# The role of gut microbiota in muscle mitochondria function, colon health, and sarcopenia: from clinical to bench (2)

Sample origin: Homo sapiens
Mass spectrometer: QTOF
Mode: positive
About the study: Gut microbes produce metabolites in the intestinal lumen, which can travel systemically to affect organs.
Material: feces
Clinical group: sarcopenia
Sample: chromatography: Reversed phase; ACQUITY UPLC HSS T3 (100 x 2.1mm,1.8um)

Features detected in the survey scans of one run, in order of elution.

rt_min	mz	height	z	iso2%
10.87	397.378	1.7e3	-	-
10.87	419.360	5.9e2	-	-
10.89	362.342	6.9e2	-	-
10.89	431.359	4.6e2	-	-
10.89	599.408	4.5e2	-	-
10.90	409.379	1.2e3	1	-
10.94	531.273	1.4e3	1	-
10.94	548.299	6.0e2	-	-
10.95	494.383	4.0e2	-	-
10.95	357.278	3.1e2	-	-
10.95	441.372	2.9e2	-	-
10.96	328.321	5.5e2	-	-
10.97	386.326	4.0e2	-	-
10.97	281.247	3.6e2	-	-
10.97	297.243	2.8e2	-	-
10.97	637.305	4.4e2	-	-
10.98	654.330	8.6e2	-	-
11.00	557.453	3.2e2	-	-
11.01	415.356	5.0e2	-	-
11.01	561.410	4.1e2	-	-
11.01	431.351	3.1e2	-	-
11.02	425.341	2.8e2	-	-
11.02	597.414	9.5e2	1	43
11.02	158.963	3.5e2	-	-
11.02	535.396	3.1e2	-	-
11.03	600.417	1.7e3	1	-
11.03	533.381	3.7e2	-	-
11.03	722.461	3.3e2	-	-
11.04	674.462	5.7e2	-	-
11.04	716.550	3.6e2	-	-
11.04	437.341	3.6e2	-	-
11.04	613.442	3.1e2	-	-
11.04	485.358	2.9e2	-	-
11.05	597.447	3.7e2	-	-
11.05	559.395	3.6e2	-	-
11.06	477.334	7.7e2	-	-
11.06	575.466	5.5e2	-	-
11.06	419.330	5.7e2	-	-
11.06	499.340	3.5e2	-	-
11.06	583.290	3.4e2	-	-
11.06	629.437	3.1e2	-	-
11.07	672.523	8.2e2	-	-
11.07	279.232	7.7e2	-	-
11.07	554.450	3.6e2	-	-
11.10	628.498	1.2e3	1	-
11.10	349.274	5.0e2	-	-
11.10	513.321	4.6e2	-	-
11.10	624.482	3.1e2	-	-
11.11	295.227	4.1e2	-	-
11.11	615.460	4.7e2	-	-
11.11	347.315	4.1e2	-	-
11.12	673.528	3.2e2	-	-
11.13	369.297	1.4e3	-	-
11.13	550.256	5.5e2	-	-
11.13	551.264	4.8e2	-	-
11.15	227.126	1.2e3	-	-
11.16	585.475	4.9e2	-	-
11.16	205.142	3.0e2	-	-
11.16	563.265	1.0e3	1	-
11.17	441.373	4.5e2	-	-
11.17	429.371	3.9e2	-	-
11.18	89.059	2.9e2	-	-
11.20	589.431	3.7e2	-	-
11.20	297.278	3.2e2	-	-
11.20	107.967	2.7e2	-	-
11.21	195.122	4.1e2	-	-
11.21	417.300	3.9e2	-	-
11.21	444.353	3.4e2	-	-
11.21	483.408	3.0e2	-	-
11.21	584.472	1.7e3	-	-
11.21	408.368	1.4e3	-	-
11.22	497.423	7.0e2	-	-
11.22	569.274	5.8e2	-	-
11.22	151.096	4.2e2	-	-
11.23	608.285	1.7e3	1	-
11.23	535.270	1.2e3	-	-
11.23	553.278	1.0e3	-	-
11.23	552.271	8.8e2	-	-
11.23	549.248	6.2e2	-	-
11.24	87.044	6.3e2	-	-
11.24	239.148	3.3e2	-	-
11.26	545.402	5.8e2	-	-
11.26	348.325	3.6e2	-	-
11.26	89.060	3.2e2	-	-
11.26	283.176	3.0e2	-	-
11.26	501.376	8.9e2	1	-
11.26	601.420	2.9e2	-	-
11.27	391.339	5.6e2	-	-
11.27	483.381	4.8e2	-	-
11.27	409.370	3.6e2	-	-
11.28	629.438	3.4e2	-	-
11.29	421.347	4.5e2	-	-
11.29	590.448	4.5e2	-	-
11.29	568.467	3.6e2	-	-
11.30	409.346	7.5e2	-	-
11.30	357.279	3.4e2	-	-
11.31	413.324	7.9e2	-	-
11.31	508.399	4.5e2	-	-
11.31	364.342	4.1e2	-	-
11.34	330.300	3.3e2	-	-
11.36	313.274	9.4e2	-	-
11.36	335.255	6.2e2	-	-
11.36	429.333	4.4e2	-	-
11.36	281.247	3.2e2	-	-
11.37	565.281	5.6e2	-	-
11.39	185.115	7.6e2	-	-
11.41	416.323	3.6e2	-	-
11.42	457.350	5.1e2	-	-
11.42	586.278	3.5e2	-	-
11.46	328.321	7.1e2	-	-
11.46	561.409	4.8e2	-	-
11.46	619.490	3.2e2	-	-
11.46	411.362	1.1e3	1	-
11.46	599.463	4.2e2	-	-
11.46	611.464	2.9e2	-	-
11.47	615.459	5.4e2	-	-
11.47	617.473	4.6e2	-	-
11.47	613.443	4.1e2	-	-
11.47	597.448	4.0e2	-	-
11.47	633.503	2.8e2	-	-
11.49	631.489	4.6e2	-	-
11.54	165.091	9.5e2	-	-
11.54	512.415	2.5e2	-	-
11.55	425.305	1.1e3	1	-
11.55	731.496	2.7e2	-	-
11.56	447.286	1.1e3	1	-
11.56	158.964	3.7e2	-	-
11.56	394.353	3.3e2	-	-
11.56	461.361	3.8e2	-	-
11.57	675.674	3.9e2	-	-
11.58	415.320	1.1e3	1	-
11.58	417.335	3.6e2	-	-
11.59	455.314	1.7e3	1	-
11.60	418.342	4.7e2	-	-
11.61	87.044	3.2e2	-	-
11.62	185.115	7.8e2	-	-
11.62	512.414	2.5e2	-	-
11.63	227.126	1.3e3	-	-
11.64	411.394	9.3e2	-	-
11.64	529.889	3.4e2	-	-
11.65	433.376	7.2e2	-	-
11.65	107.967	2.8e2	-	-
11.68	395.313	6.0e2	-	-
11.70	383.313	4.3e2	-	-
11.71	613.443	3.8e2	-	-
11.71	631.489	3.6e2	-	-
11.71	617.473	3.0e2	-	-
11.71	600.466	3.0e2	-	-
11.71	633.503	2.6e2	-	-
11.73	279.232	3.6e2	-	-
11.75	429.335	1.1e3	-	-
11.75	469.329	9.4e2	-	-
11.75	522.414	3.5e2	-	-
11.76	663.454	4.1e2	-	-
11.77	597.448	2.7e2	-	-
11.78	459.347	8.1e2	1	-
11.81	483.344	4.2e2	-	-
11.81	615.460	3.4e2	-	-
11.86	490.388	4.1e2	-	-
11.87	338.341	5.4e2	-	-
11.91	158.964	3.2e2	-	-
11.92	496.420	2.8e2	-	-
11.93	588.293	7.0e2	-	-
12.00	512.415	2.7e2	-	-
12.01	496.420	2.4e2	-	-
12.04	529.889	1.2e3	1	-
12.05	584.421	8.7e2	1	-
12.05	570.915	7.8e2	-	-
12.05	443.335	4.6e2	-	-
12.07	469.328	1.6e3	1	-
12.07	80.948	1.2e3	-	-
12.07	130.159	6.0e2	-	-
12.07	229.141	4.3e2	-	-
12.08	271.973	8.2e2	-	-
12.08	184.889	4.6e2	-	-
12.13	404.992	1.6e3	-	-
12.13	278.955	8.6e2	-	-
12.14	82.998	9.9e2	-	-
12.14	480.979	7.8e2	-	-
12.14	436.943	6.1e2	-	-
12.15	282.014	1.1e3	-	-
12.15	578.958	1.0e3	-	-
12.15	457.283	6.3e2	-	-
12.15	342.960	4.4e2	-	-
12.15	556.964	1.3e3	-	-
12.15	736.946	3.1e2	-	-
12.16	730.930	1.7e3	-	-
12.16	654.944	1.5e3	-	-
12.16	418.946	8.9e2	-	-
12.16	187.064	8.7e2	-	-
12.16	576.934	6.1e2	-	-
12.16	512.930	4.4e2	-	-
12.16	143.995	3.7e2	-	-
12.16	200.023	3.1e2	-	-
12.17	260.957	1.7e3	-	-
12.17	432.926	1.3e3	-	-
12.17	315.006	1.2e3	-	-
12.17	175.028	7.4e2	-	-
12.17	102.969	7.0e2	-	-
12.17	590.914	6.8e2	-	-
12.17	315.964	6.5e2	-	-
12.17	434.923	6.0e2	-	-
12.17	812.933	4.5e2	-	-
12.17	335.960	3.9e2	-	-
12.17	592.910	3.3e2	-	-
12.18	158.997	1.5e3	-	-
12.18	159.970	1.4e3	-	-
12.18	276.932	1.2e3	-	-
12.18	354.941	7.4e2	-	-
12.18	261.101	3.1e2	-	-
12.18	200.996	3.1e2	-	-
12.19	514.929	4.0e2	-	-
12.19	199.001	6.8e2	-	-
12.20	98.962	9.2e2	-	-
12.20	358.936	3.1e2	-	-
12.21	356.940	7.4e2	-	-
12.21	374.938	5.3e2	-	-
12.21	100.957	3.5e2	-	-
12.24	456.940	3.5e2	-	-
12.24	344.984	5.3e2	-	-
12.24	381.297	4.7e2	-	-
12.25	502.973	3.8e2	-	-
12.26	278.954	4.2e2	-	-
12.31	104.993	1.2e3	-	-
12.36	193.973	2.6e2	-	-
12.36	216.949	2.5e2	-	-
12.39	87.044	8.0e2	-	-
12.39	80.948	6.8e2	-	-
12.39	89.060	5.2e2	-	-
12.39	227.126	1.4e3	-	-
12.39	115.957	6.0e2	-	-
12.40	74.932	8.5e2	-	-
12.44	163.133	1.2e3	-	-
12.44	107.070	5.6e2	-	-
12.49	338.967	6.0e2	-	-
12.49	262.981	4.4e2	-	-
12.50	175.028	4.6e2	-	-
12.50	100.076	4.3e2	-	-
12.50	205.143	3.6e2	-	-
12.50	98.962	3.1e2	-	-
12.51	104.993	7.0e2	-	-
12.53	102.969	4.5e2	-	-
12.53	177.947	2.5e2	-	-
12.54	94.041	5.0e2	-	-
12.54	80.948	2.9e2	-	-
12.56	259.940	2.9e2	-	-
12.57	82.998	4.1e2	-	-
12.58	107.967	5.2e2	-	-
12.62	86.061	4.3e2	-	-
12.64	159.992	4.3e2	-	-
12.65	98.962	2.9e2	-	-
12.66	115.957	2.6e2	-	-
12.70	53.020	4.1e2	-	-
12.78	53.020	3.3e2	-	-
12.78	194.963	4.4e2	-	-
12.81	159.992	2.8e2	-	-
12.82	218.975	3.7e2	-	-
12.86	136.922	1.4e3	-	-
12.86	142.938	5.1e2	-	-
12.86	115.961	2.8e2	-	-
12.89	56.966	2.5e2	-	-
12.92	100.076	2.8e2	-	-
12.95	171.981	2.3e2	-	-
12.96	78.023	2.9e2	-	-
13.00	190.988	3.1e2	-	-
13.01	116.437	5.3e2	-	-
13.01	90.936	3.9e2	-	-
13.02	81.938	3.8e2	-	-
13.02	108.452	2.7e2	-	-
13.03	130.159	2.5e2	-	-
13.05	144.982	7.8e2	-	-
13.05	100.076	3.3e2	-	-
13.06	189.992	3.2e2	-	-
13.07	87.938	6.8e2	-	-
13.11	130.966	3.7e2	-	-
13.16	86.061	4.4e2	-	-
13.18	99.924	2.4e2	-	-
13.19	100.957	3.6e2	-	-
13.23	61.527	3.8e2	-	-
13.23	55.935	3.3e2	-	-
13.24	160.949	3.3e2	-	-
13.24	65.966	2.6e2	-	-
13.25	159.032	3.0e2	-	-
13.26	91.015	3.2e2	-	-
13.26	126.999	3.0e2	-	-
13.27	85.943	2.9e2	-	-
13.28	158.019	3.0e2	-	-
13.28	304.904	2.7e2	-	-
13.31	170.982	3.7e2	-	-
13.32	113.952	3.1e2	-	-
13.36	91.015	3.6e2	-	-
13.36	158.019	2.8e2	-	-
13.37	130.966	3.8e2	-	-
13.37	56.966	3.6e2	-	-
13.38	194.963	3.6e2	-	-
13.39	71.930	3.2e2	-	-
13.43	170.982	3.2e2	-	-
13.44	116.438	3.3e2	-	-
13.47	99.924	3.4e2	-	-
13.47	159.032	3.1e2	-	-
13.47	54.986	2.8e2	-	-
13.48	233.003	2.9e2	-	-
13.54	131.974	4.0e2	-	-
13.54	262.981	3.6e2	-	-
13.54	193.973	3.2e2	-	-
13.57	100.974	3.6e2	-	-
13.57	81.938	3.0e2	-	-
13.58	234.890	3.5e2	-	-
13.59	137.987	3.0e2	-	-
13.61	205.987	2.8e2	-	-
13.62	118.910	3.7e2	-	-
13.62	116.928	3.2e2	-	-
13.65	371.942	3.2e2	-	-
13.66	99.924	2.7e2	-	-
13.66	84.996	2.4e2	-	-
13.67	131.974	3.2e2	-	-
13.67	74.060	2.6e2	-	-
13.68	170.982	2.9e2	-	-
13.69	90.948	3.0e2	-	-
13.70	55.935	3.5e2	-	-
13.70	80.948	2.9e2	-	-
13.72	87.938	3.9e2	-	-
13.72	233.004	3.3e2	-	-
13.73	159.032	3.5e2	-	-
13.74	65.966	3.3e2	-	-
13.74	54.987	2.8e2	-	-
13.80	170.982	3.0e2	-	-
13.81	71.930	3.0e2	-	-
13.84	183.954	4.0e2	-	-
13.84	205.987	3.6e2	-	-
13.84	194.962	3.2e2	-	-
13.84	81.938	2.9e2	-	-
13.87	118.910	3.4e2	-	-
13.89	116.928	3.7e2	-	-
13.89	81.070	3.4e2	-	-
13.90	371.941	3.4e2	-	-
13.92	80.948	3.3e2	-	-
13.92	158.017	3.0e2	-	-
13.95	184.044	3.0e2	-	-
